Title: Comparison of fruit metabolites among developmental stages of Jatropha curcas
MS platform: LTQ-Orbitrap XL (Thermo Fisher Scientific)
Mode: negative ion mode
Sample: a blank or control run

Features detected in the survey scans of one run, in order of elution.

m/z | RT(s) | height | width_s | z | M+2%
199.192 | 11 | 7.5e4 | 12 | - | -
348.095 | 22 | 8.1e4 | 23 | - | -
577.078 | 23 | 7.8e4 | 14 | - | -
199.181 | 27 | 7.3e4 | 14 | - | -
199.167 | 48 | 7.7e4 | 7 | - | -
199.158 | 66 | 7.5e4 | 9 | - | -
178.978 | 73 | 7.6e4 | 37 | - | -
207.060 | 80 | 1.3e6 | 39 | - | -
348.095 | 84 | 1.0e5 | 50 | - | -
199.147 | 91 | 7.7e4 | 18 | - | -
199.144 | 100 | 7.4e4 | 16 | - | -
577.120 | 100 | 7.3e4 | 9 | - | -
350.109 | 102 | 1.0e5 | 43 | - | -
199.140 | 111 | 8.0e4 | 14 | - | -
207.060 | 112 | 1.3e6 | 43 | - | -
577.156 | 114 | 9.0e4 | 12 | - | -
218.962 | 119 | 5.0e6 | 52 | - | -
199.134 | 119 | 8.0e4 | 14 | - | -
199.130 | 128 | 7.6e4 | 18 | - | -
218.962 | 155 | 4.9e6 | 32 | - | -
199.109 | 182 | 7.9e4 | 14 | - | -
699.217 | 192 | 1.2e5 | 43 | - | -
350.109 | 203 | 8.5e4 | 57 | - | -
218.962 | 217 | 5.9e6 | 62 | - | -
160.957 | 217 | 1.4e6 | 126 | - | -
350.109 | 217 | 8.5e4 | 60 | - | -
199.096 | 217 | 7.5e4 | 20 | - | -
316.939 | 217 | 7.4e4 | 66 | - | -
577.198 | 228 | 7.5e4 | 18 | - | -
160.956 | 231 | 1.3e6 | 62 | - | -
199.087 | 239 | 7.3e4 | 9 | - | -
699.217 | 244 | 1.2e5 | 64 | - | -
348.095 | 244 | 7.2e4 | 20 | - | -
199.076 | 279 | 7.6e4 | 28 | - | -
350.109 | 283 | 8.7e4 | 34 | - | -
174.956 | 285 | 6.7e5 | 9 | - | -
478.059 | 285 | 2.7e5 | 9 | - | -
494.031 | 285 | 1.1e5 | 16 | - | -
577.433 | 285 | 8.1e4 | 5 | - | -
348.919 | 287 | 8.9e4 | 11 | - | -
